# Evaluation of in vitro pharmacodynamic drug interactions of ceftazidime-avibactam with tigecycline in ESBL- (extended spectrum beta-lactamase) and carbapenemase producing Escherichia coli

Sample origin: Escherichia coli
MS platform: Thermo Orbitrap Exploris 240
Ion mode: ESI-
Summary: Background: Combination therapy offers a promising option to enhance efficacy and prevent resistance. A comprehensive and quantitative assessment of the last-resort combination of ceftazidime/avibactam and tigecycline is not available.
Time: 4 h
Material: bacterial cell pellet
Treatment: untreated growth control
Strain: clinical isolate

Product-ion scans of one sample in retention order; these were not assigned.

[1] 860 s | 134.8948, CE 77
99.926 = 0.158; 134.895 = 1.000

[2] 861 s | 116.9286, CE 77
73.030 = 0.160; 99.926 = 0.265; 116.929 = 1.000

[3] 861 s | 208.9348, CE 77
94.361 = 0.912; 100.108 = 0.956; 143.017 = 1.000

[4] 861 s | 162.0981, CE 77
42.018 = 1.000; 45.652 = 0.206; 68.220 = 0.235; 69.584 = 0.256; 102.858 = 0.227

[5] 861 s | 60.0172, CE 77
60.017 = 1.000

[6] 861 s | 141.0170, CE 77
59.014 = 1.000

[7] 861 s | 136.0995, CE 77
48.853 = 0.032; 53.549 = 0.033; 136.100 = 1.000

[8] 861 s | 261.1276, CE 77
75.966 = 0.060; 136.100 = 1.000; 179.125 = 0.380; 190.968 = 0.077; 195.974 = 0.064; 204.210 = 0.074

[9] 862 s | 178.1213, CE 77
122.261 = 0.078; 135.096 = 1.000; 136.100 = 0.396

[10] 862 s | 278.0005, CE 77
52.188 = 0.604; 54.088 = 0.550; 61.988 = 1.000; 74.089 = 0.679; 80.396 = 0.667; 138.601 = 0.822; 225.875 = 0.614; 244.712 = 0.643; 247.558 = 0.723

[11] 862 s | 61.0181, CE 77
61.018 = 1.000

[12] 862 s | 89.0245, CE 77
43.019 = 0.387; 89.025 = 1.000
